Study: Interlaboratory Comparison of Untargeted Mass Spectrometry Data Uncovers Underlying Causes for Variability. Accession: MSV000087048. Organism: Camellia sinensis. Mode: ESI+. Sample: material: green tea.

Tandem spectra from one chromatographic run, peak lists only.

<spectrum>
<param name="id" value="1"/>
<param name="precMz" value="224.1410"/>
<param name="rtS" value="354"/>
<productMz>79.055 91.053 93.070 94.074 100.112 101.950 119.046 119.054 121.065 143.119 165.056 166.059</productMz>
<y>755 390 2713 336 595 1397 332 309 3067 398 10000 823</y>
</spectrum>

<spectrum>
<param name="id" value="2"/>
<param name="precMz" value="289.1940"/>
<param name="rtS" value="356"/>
<productMz>81.017 95.087 121.094 121.102 139.038 145.101 149.093 157.103 161.096 165.053 169.103 187.067 195.106 249.046 249.060 251.041 271.197 275.203</productMz>
<y>2096 2186 2876 1671 10000 1890 1890 2189 1865 2076 2227 1833 1665 7700 2410 6323 1759 2585</y>
</spectrum>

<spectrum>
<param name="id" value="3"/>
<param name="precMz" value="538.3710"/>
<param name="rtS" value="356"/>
<productMz>104.107 184.074 502.328 520.340 521.344 522.346</productMz>
<y>2727 3616 851 10000 2944 545</y>
</spectrum>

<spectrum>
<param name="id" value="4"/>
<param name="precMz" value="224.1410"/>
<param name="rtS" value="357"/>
<productMz>60.080 79.054 93.070 100.113 101.951 121.065 142.978 165.055 166.058</productMz>
<y>340 716 3612 767 997 2466 302 10000 751</y>
</spectrum>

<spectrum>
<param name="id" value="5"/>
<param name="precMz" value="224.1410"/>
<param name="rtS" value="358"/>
<productMz>79.055 93.071 94.073 100.113 101.950 119.050 121.065 122.069 165.056 166.060</productMz>
<y>573 3140 364 461 1222 553 2827 363 10000 785</y>
</spectrum>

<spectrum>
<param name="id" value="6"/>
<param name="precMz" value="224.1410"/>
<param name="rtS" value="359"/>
<productMz>79.055 93.070 100.112 101.951 119.048 121.065 122.070 143.120 165.055 166.059</productMz>
<y>479 2917 897 1183 344 2963 425 335 10000 835</y>
</spectrum>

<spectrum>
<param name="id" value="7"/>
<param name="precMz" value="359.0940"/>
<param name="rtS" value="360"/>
<productMz>299.054 300.062 328.058 329.061 343.042 344.052 345.059</productMz>
<y>527 457 5190 953 639 10000 1692</y>
</spectrum>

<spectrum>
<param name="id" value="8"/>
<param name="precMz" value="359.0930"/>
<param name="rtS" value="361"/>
<productMz>299.056 300.062 328.058 329.059 343.044 344.053 345.055</productMz>
<y>500 471 5919 1137 436 10000 1372</y>
</spectrum>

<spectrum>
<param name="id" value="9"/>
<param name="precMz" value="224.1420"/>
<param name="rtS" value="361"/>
<productMz>58.066 60.081 79.056 91.055 93.071 100.113 101.950 119.050 121.066 165.055 166.058 189.116</productMz>
<y>404 365 840 314 3025 663 1417 398 2353 10000 743 356</y>
</spectrum>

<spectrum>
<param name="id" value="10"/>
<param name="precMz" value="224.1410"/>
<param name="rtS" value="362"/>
<productMz>58.065 60.081 79.055 93.070 100.114 101.950 119.051 121.065 165.056 166.059</productMz>
<y>343 305 778 2532 498 1082 361 2495 10000 956</y>
</spectrum>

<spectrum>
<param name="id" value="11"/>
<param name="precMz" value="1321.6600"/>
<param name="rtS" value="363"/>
<productMz>131.050 163.061 279.107 309.116 339.095 401.318 407.330 419.329 420.334 437.342 479.350 497.364 537.373 538.374 555.382 556.386 585.392 731.414</productMz>
<y>5015 3398 3320 2708 3909 2341 2352 7876 3005 2615 2891 3083 6797 2474 10000 4780 2617 3516</y>
</spectrum>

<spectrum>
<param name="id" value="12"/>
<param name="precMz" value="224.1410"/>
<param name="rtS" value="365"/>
<productMz>79.054 93.070 99.970 100.112 101.951 119.049 120.055 121.066 165.055 166.058</productMz>
<y>931 3891 312 712 1650 471 360 2460 10000 1219</y>
</spectrum>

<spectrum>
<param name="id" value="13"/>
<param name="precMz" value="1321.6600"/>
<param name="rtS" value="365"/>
<productMz>279.109 401.315 417.314 435.328 478.328 537.370 553.380 555.382 585.396 629.361 687.429 729.823 867.448 910.982 1029.356 1309.630 1310.637 1321.656</productMz>
<y>2595 2620 3459 2644 2224 10000 2554 6274 4695 2200 4431 2668 2200 3657 2966 3469 2837 3782</y>
</spectrum>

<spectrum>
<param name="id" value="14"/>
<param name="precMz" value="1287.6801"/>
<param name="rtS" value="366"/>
<productMz>163.060 279.106 309.120 339.093 405.315 417.315 435.326 436.329 453.336 454.337 471.348 535.378 536.380 553.388 554.392 571.400 729.419 747.431</productMz>
<y>2261 2139 1582 2505 1575 2255 5449 1521 4954 1556 2120 7021 2898 10000 3633 3228 2076 1484</y>
</spectrum>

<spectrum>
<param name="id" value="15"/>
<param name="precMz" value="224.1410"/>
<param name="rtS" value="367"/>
<productMz>58.066 60.081 79.055 93.070 101.951 119.050 121.066 122.070 137.967 165.055 166.058 182.959</productMz>
<y>416 346 1249 3203 1331 446 2746 392 303 10000 850 404</y>
</spectrum>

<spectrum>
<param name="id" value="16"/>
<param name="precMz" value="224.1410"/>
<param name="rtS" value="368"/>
<productMz>58.065 60.080 79.055 91.052 93.071 94.074 100.112 101.951 119.050 121.065 137.966 165.056 166.061</productMz>
<y>458 333 1317 337 3242 432 484 1136 546 2938 366 10000 789</y>
</spectrum>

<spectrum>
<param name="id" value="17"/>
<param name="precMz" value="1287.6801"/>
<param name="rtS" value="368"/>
<productMz>163.060 191.179 279.108 321.084 339.093 417.313 419.328 435.323 436.329 453.338 454.340 471.342 535.380 537.389 553.390 554.390 555.397 571.400</productMz>
<y>4797 2664 4856 2896 5039 3337 2605 9951 4182 7534 3396 2561 7104 5752 10000 3245 6919 2449</y>
</spectrum>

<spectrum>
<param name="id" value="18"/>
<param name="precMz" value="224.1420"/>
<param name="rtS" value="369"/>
<productMz>79.054 93.070 100.113 101.950 119.049 121.065 122.070 165.055 166.060</productMz>
<y>852 3093 421 1624 447 2385 418 10000 1175</y>
</spectrum>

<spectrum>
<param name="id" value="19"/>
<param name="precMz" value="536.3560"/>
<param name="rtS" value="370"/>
<productMz>104.107 105.110 123.117 131.050 175.152 184.076 185.080 191.180 203.179 245.154 279.176 389.304 417.318 435.324 436.327 518.319 518.357 519.380</productMz>
<y>7390 1028 1202 1291 990 10000 927 1060 852 1714 683 733 3209 2367 1034 2561 1180 1053</y>
</spectrum>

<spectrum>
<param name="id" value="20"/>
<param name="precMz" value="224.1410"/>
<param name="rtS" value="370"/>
<productMz>58.065 79.055 93.071 100.112 101.952 119.050 121.065 141.936 165.055 166.059</productMz>
<y>322 993 2900 575 1377 431 3432 313 10000 951</y>
</spectrum>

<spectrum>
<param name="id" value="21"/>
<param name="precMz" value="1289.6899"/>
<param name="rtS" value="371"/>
<productMz>163.063 175.111 279.108 309.114 323.098 339.090 401.327 417.311 435.326 453.336 454.330 535.383 537.392 553.386 555.404 556.400 573.417 585.397</productMz>
<y>7212 2186 3665 3003 1897 8545 1960 2783 6836 4634 2031 3115 8604 2155 10000 3291 3130 1929</y>
</spectrum>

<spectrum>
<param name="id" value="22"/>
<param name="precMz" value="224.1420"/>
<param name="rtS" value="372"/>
<productMz>58.064 79.055 93.071 101.951 119.048 121.066 165.055 166.058 182.961</productMz>
<y>373 876 3163 1105 570 3215 10000 888 414</y>
</spectrum>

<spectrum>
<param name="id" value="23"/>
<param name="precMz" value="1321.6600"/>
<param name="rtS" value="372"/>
<productMz>163.062 339.092 401.319 417.321 419.331 435.325 436.323 437.341 453.332 454.340 471.350 535.379 553.387 554.396 567.381 571.410 585.396 601.385</productMz>
<y>3748 9277 2211 3721 6836 9741 2340 2930 7568 3511 2822 7661 10000 5508 3699 3030 2446 2832</y>
</spectrum>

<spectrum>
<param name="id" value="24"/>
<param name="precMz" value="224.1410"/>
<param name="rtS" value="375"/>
<productMz>79.054 91.053 93.070 101.950 121.064 122.069 165.055 166.059</productMz>
<y>1120 321 3628 1225 2847 455 10000 836</y>
</spectrum>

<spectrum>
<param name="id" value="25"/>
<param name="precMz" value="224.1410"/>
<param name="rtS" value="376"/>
<productMz>58.065 79.053 91.053 93.071 100.115 101.952 119.049 121.065 141.936 165.055 166.059</productMz>
<y>411 1111 342 3361 412 1120 468 3242 329 10000 1186</y>
</spectrum>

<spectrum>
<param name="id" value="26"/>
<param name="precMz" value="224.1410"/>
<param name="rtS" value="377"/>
<productMz>58.065 79.056 91.054 93.071 100.112 101.951 119.050 121.066 122.069 165.055 166.059 182.965</productMz>
<y>654 711 395 2699 442 1013 665 2500 421 10000 867 350</y>
</spectrum>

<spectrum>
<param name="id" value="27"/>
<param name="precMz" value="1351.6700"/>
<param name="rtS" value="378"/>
<productMz>163.062 263.157 339.092 435.323 453.338 454.342 471.341 495.342 583.378 584.393 601.381 602.390 639.130 639.179 641.187 735.457 1329.623 1343.604</productMz>
<y>3410 1361 4866 2922 3949 1922 1663 1315 2587 1529 1816 1326 1522 10000 1426 2290 1331 1386</y>
</spectrum>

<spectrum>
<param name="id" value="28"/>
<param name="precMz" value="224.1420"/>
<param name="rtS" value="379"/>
<productMz>79.054 93.071 100.112 101.952 119.048 121.065 165.056 166.057</productMz>
<y>644 3018 594 1161 468 2979 10000 865</y>
</spectrum>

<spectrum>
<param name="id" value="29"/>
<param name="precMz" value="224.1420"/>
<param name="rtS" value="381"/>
<productMz>58.068 79.054 91.055 93.070 101.951 121.065 165.055 166.060</productMz>
<y>553 857 360 3031 1438 2925 10000 1173</y>
</spectrum>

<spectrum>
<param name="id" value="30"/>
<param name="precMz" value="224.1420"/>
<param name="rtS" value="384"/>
<productMz>60.081 79.056 91.054 93.071 100.112 101.950 121.066 122.067 143.116 165.055 166.060 167.059</productMz>
<y>440 798 385 3260 383 1381 2827 320 408 10000 1169 305</y>
</spectrum>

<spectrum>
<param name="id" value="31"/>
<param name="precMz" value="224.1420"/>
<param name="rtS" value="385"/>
<productMz>60.082 79.056 91.053 93.071 99.971 100.114 101.950 119.049 121.066 122.068 165.055 166.059</productMz>
<y>348 938 326 2941 318 310 1116 467 3358 492 10000 774</y>
</spectrum>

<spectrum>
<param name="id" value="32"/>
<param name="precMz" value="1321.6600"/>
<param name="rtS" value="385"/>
<productMz>163.058 191.178 339.093 417.310 435.327 436.329 437.337 453.335 454.341 471.351 583.381 584.380 601.388 602.395 619.401 620.398 777.421 795.433</productMz>
<y>1410 1572 4236 2441 10000 2883 1794 9995 2708 2078 3945 1591 7158 3052 4619 1888 1699 1592</y>
</spectrum>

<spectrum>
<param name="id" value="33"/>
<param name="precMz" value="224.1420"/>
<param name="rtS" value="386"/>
<productMz>58.066 60.081 79.055 93.071 100.114 101.950 119.050 121.065 137.963 142.979 165.056 166.056 182.960</productMz>
<y>359 353 884 3614 331 1312 496 3077 436 365 10000 1064 437</y>
</spectrum>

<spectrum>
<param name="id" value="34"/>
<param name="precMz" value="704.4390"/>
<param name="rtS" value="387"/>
<productMz>104.106 131.045 184.073 185.076 227.127 339.175 413.257 541.360 607.388 663.458 673.149 685.427 687.421 688.420 690.426</productMz>
<y>403 531 10000 592 304 399 328 359 316 363 375 302 513 546 762</y>
</spectrum>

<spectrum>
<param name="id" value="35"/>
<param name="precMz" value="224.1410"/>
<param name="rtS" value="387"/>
<productMz>58.065 60.080 79.054 91.058 93.071 94.072 100.113 101.950 119.052 121.065 122.071 165.056 166.059</productMz>
<y>348 417 1033 361 3748 319 475 1146 451 3388 476 10000 997</y>
</spectrum>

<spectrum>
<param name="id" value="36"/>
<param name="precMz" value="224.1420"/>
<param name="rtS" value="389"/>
<productMz>79.056 93.070 101.951 119.052 121.066 165.056 166.060</productMz>
<y>736 3418 939 352 3008 10000 1440</y>
</spectrum>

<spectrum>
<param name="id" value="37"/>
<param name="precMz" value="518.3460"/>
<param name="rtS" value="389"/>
<productMz>147.114 171.102 184.074 185.077 227.133 241.197 245.139 259.206 333.240 503.337</productMz>
<y>331 729 10000 392 341 446 1750 1647 926 600</y>
</spectrum>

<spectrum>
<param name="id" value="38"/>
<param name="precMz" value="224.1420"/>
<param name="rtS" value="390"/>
<productMz>60.082 79.056 93.070 94.075 100.114 101.950 121.066 165.055 166.056</productMz>
<y>342 597 3833 305 332 1043 3017 10000 612</y>
</spectrum>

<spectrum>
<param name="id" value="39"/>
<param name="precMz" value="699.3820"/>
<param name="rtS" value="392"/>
<productMz>699.261 699.357 699.435</productMz>
<y>65 10000 123</y>
</spectrum>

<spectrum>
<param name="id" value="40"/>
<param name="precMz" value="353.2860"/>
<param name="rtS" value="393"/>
<productMz>79.055 103.076 109.102 119.084 121.100 122.105 123.119 135.087 135.117 148.120 163.145 165.130 172.118 177.161 245.218 260.211 261.222 262.225</productMz>
<y>978 2390 1196 1233 774 1066 1799 1012 898 1175 1126 869 808 1256 767 1432 10000 2559</y>
</spectrum>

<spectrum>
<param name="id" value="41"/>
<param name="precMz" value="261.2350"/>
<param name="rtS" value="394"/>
<productMz>107.083 109.109 118.918 119.050 123.115 136.932 138.927 138.938 139.006 140.926 154.942 179.043 181.951 184.085 191.145 223.151 223.976 228.255</productMz>
<y>1006 515 921 834 428 10000 592 1265 635 427 759 643 463 504 608 432 457 677</y>
</spectrum>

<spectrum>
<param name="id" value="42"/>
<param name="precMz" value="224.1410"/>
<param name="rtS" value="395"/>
<productMz>60.082 79.055 91.055 93.071 94.076 100.112 101.950 119.050 121.065 122.068 165.055 166.057</productMz>
<y>322 623 587 2829 307 421 1536 414 3526 337 10000 901</y>
</spectrum>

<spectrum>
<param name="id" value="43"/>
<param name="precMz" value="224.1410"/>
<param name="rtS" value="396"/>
<productMz>58.065 79.055 93.071 100.111 101.950 119.050 121.066 142.978 165.056 166.059</productMz>
<y>404 759 3732 535 928 490 3044 385 10000 846</y>
</spectrum>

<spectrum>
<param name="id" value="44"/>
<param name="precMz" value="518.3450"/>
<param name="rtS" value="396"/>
<productMz>104.108 105.111 184.074 185.078 258.109 500.314 501.317</productMz>
<y>5906 497 10000 610 380 2664 862</y>
</spectrum>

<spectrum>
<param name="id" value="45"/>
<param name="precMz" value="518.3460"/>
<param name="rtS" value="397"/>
<productMz>104.108 105.111 184.074 185.076 500.314 501.316</productMz>
<y>6181 398 10000 667 2258 830</y>
</spectrum>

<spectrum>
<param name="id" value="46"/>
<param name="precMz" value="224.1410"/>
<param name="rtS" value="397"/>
<productMz>58.064 60.080 79.054 93.070 100.112 101.950 121.065 122.068 165.055 166.060</productMz>
<y>706 382 983 2886 322 872 2772 317 10000 1167</y>
</spectrum>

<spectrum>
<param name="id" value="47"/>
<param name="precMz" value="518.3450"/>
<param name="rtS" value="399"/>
<productMz>104.108 105.113 184.074 185.079 258.109 335.256 500.314 501.319</productMz>
<y>5488 578 10000 677 404 371 2056 908</y>
</spectrum>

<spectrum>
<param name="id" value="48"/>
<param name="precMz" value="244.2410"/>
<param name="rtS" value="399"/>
<productMz>62.060 81.072 83.086 85.102 95.086 109.103 124.087 135.117 148.089 164.925 183.173 184.183 207.079 226.215 227.201 227.234 228.197 228.927</productMz>
<y>10000 555 652 1823 2264 1932 1534 501 567 883 2998 507 466 1584 9448 663 2086 776</y>
</spectrum>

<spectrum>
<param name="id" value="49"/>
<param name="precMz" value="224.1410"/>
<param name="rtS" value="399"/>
<productMz>58.066 60.082 79.055 93.070 100.113 101.950 119.049 121.065 165.055 166.060</productMz>
<y>419 337 706 3143 379 1443 715 3040 10000 1221</y>
</spectrum>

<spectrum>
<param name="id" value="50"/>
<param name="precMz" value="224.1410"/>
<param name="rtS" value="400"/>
<productMz>58.066 60.081 79.054 93.070 94.075 101.949 119.050 121.066 122.070 141.935 165.056 166.059 182.960</productMz>
<y>311 313 689 3407 303 1362 485 3095 387 318 10000 929 397</y>
</spectrum>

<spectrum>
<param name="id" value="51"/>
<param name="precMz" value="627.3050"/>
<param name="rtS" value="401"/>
<productMz>86.100 131.051 155.074 184.074 234.909 303.193 332.900 343.190 449.317 453.074 469.324 501.215 503.362 541.249 552.062 597.323 608.422 613.306</productMz>
<y>3605 10000 3897 3546 3431 4188 4648 5582 3954 3780 3751 3722 5268 4828 7559 3605 3489 3546</y>
</spectrum>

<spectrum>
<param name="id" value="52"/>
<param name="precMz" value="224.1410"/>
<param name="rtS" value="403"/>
<productMz>79.055 93.070 101.950 119.050 121.065 165.055 166.059</productMz>
<y>1003 3148 1211 493 2979 10000 1252</y>
</spectrum>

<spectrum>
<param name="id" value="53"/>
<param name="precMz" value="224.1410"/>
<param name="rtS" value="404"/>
<productMz>58.065 79.054 93.070 100.113 101.951 119.050 121.066 122.070 138.973 165.055 166.060</productMz>
<y>630 948 3397 387 785 463 2716 326 360 10000 1007</y>
</spectrum>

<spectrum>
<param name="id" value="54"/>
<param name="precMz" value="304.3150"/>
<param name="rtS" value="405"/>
<productMz>58.067 91.054 139.039 160.053 212.238 213.243</productMz>
<y>763 5063 1419 496 10000 839</y>
</spectrum>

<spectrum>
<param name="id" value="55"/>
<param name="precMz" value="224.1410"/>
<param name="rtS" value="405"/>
<productMz>79.054 93.071 100.115 101.951 119.051 121.065 165.055 166.058</productMz>
<y>558 2680 430 1264 462 2773 10000 1146</y>
</spectrum>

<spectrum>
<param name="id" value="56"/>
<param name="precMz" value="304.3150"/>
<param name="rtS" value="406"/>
<productMz>91.055 92.060 109.107 139.040 144.014 151.042 167.105 181.052 186.133 202.129 212.237 213.242 223.060 223.934 260.109 261.078 273.187 288.206</productMz>
<y>5005 432 405 2521 615 421 405 410 383 710 10000 754 427 394 532 410 687 410</y>
</spectrum>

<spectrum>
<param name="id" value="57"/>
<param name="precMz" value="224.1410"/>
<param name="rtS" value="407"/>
<productMz>58.067 79.055 91.053 93.071 100.111 101.951 119.049 121.067 137.968 138.972 142.980 165.056 166.061</productMz>
<y>384 1270 390 3610 490 1273 604 2984 399 363 328 10000 1072</y>
</spectrum>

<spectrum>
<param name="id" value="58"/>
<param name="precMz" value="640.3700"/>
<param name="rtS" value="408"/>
<productMz>140.071 152.071 188.091 206.104 220.033 337.274 338.277 478.295 538.292 539.303 556.305 557.305 558.312 586.312 587.312 604.326 605.321 622.333</productMz>
<y>663 1153 997 524 720 5762 668 520 2288 391 10000 3875 858 1636 430 2396 570 1227</y>
</spectrum>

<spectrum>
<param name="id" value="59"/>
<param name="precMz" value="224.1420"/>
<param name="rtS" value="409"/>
<productMz>58.065 79.054 93.070 101.950 119.049 121.065 165.056 166.060</productMz>
<y>365 568 3310 1407 567 2546 10000 704</y>
</spectrum>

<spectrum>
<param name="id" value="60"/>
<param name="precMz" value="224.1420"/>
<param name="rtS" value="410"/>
<productMz>58.064 77.040 79.054 93.071 100.112 101.950 121.065 165.055 166.062</productMz>
<y>325 300 674 2647 356 1135 2116 10000 526</y>
</spectrum>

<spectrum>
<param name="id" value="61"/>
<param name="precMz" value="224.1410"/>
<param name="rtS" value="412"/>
<productMz>58.065 79.055 91.054 93.071 101.952 121.065 122.070 165.056 166.059</productMz>
<y>320 723 328 3157 1238 3268 543 10000 884</y>
</spectrum>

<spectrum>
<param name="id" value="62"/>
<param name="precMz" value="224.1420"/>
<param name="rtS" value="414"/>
<productMz>60.083 79.054 91.055 93.071 100.114 101.951 119.049 121.066 122.068 165.056 166.060</productMz>
<y>342 839 370 2778 392 1060 314 3028 349 10000 1054</y>
</spectrum>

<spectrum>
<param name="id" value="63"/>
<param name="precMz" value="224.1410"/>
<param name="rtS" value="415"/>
<productMz>58.066 79.055 93.071 94.074 100.113 101.951 119.048 121.066 122.070 165.055 166.059</productMz>
<y>438 860 2815 333 409 1255 901 3150 319 10000 1122</y>
</spectrum>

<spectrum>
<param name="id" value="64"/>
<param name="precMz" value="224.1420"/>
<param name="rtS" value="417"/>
<productMz>58.065 60.082 79.055 91.051 93.071 100.113 101.951 121.065 122.068 137.965 141.939 165.055 166.060 207.034</productMz>
<y>305 354 1122 377 2625 574 1060 2210 514 442 449 10000 1036 1172</y>
</spectrum>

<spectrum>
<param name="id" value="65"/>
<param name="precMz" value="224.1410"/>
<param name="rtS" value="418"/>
<productMz>58.065 60.082 79.055 93.070 94.073 101.950 119.051 121.065 122.070 165.055 166.058 207.034</productMz>
<y>409 496 1245 3560 334 1292 571 3200 301 10000 878 754</y>
</spectrum>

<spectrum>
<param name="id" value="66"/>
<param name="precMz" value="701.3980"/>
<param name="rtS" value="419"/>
<productMz>184.071 435.304 444.777 522.358 550.759 686.437</productMz>
<y>8757 5193 6004 6903 7143 10000</y>
</spectrum>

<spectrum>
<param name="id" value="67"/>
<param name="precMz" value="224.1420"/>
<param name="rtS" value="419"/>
<productMz>79.054 93.070 100.113 101.951 119.045 121.065 165.056 166.055</productMz>
<y>803 2882 395 794 315 2365 10000 525</y>
</spectrum>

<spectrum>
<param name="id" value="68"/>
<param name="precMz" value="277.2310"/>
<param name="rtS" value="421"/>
<productMz>79.054 81.071 93.071 95.087 107.085 109.103 119.089 121.101 133.102 135.119 147.119 149.133 154.903 163.148 177.918 195.932 197.926 201.046</productMz>
<y>1721 1146 4348 1829 3582 1229 1310 5738 1256 10000 1058 3158 1456 1738 2326 7121 4410 2379</y>
</spectrum>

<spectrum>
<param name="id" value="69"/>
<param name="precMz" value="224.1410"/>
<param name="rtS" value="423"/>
<productMz>79.055 93.070 100.112 101.950 121.065 141.934 165.055 166.058</productMz>
<y>552 3535 498 1183 2905 496 10000 910</y>
</spectrum>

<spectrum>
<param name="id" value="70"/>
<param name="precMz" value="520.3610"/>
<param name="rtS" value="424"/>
<productMz>104.107 105.111 184.074 185.077 502.330 503.332</productMz>
<y>6067 335 10000 586 2654 826</y>
</spectrum>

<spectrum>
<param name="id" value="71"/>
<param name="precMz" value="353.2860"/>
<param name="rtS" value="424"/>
<productMz>81.071 95.087 109.102 121.102 123.118 135.118 137.131 145.102 149.134 159.118 163.149 173.134 187.148 243.212 261.222 262.227 279.232 335.258</productMz>
<y>1075 1311 999 1267 1130 1166 774 637 1691 945 978 1166 700 2554 10000 1844 1050 1969</y>
</spectrum>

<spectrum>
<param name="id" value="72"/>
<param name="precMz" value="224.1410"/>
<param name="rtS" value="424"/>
<productMz>79.054 93.071 100.114 101.951 121.066 122.068 165.056 166.059</productMz>
<y>544 3270 563 1070 2571 357 10000 994</y>
</spectrum>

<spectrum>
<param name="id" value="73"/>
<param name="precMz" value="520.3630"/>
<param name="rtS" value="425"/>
<productMz>104.108 105.111 184.074 185.078 502.330 503.332</productMz>
<y>6128 406 10000 592 2769 801</y>
</spectrum>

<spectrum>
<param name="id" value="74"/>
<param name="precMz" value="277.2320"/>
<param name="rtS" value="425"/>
<productMz>79.054 81.071 83.085 93.071 95.086 107.086 109.101 119.088 121.101 133.101 135.118 136.120 147.117 149.132 177.919 195.930 197.926 259.207</productMz>
<y>1381 2856 1392 5807 1819 6144 1817 1330 7678 1637 10000 1136 1656 5663 1071 4240 2303 1803</y>
</spectrum>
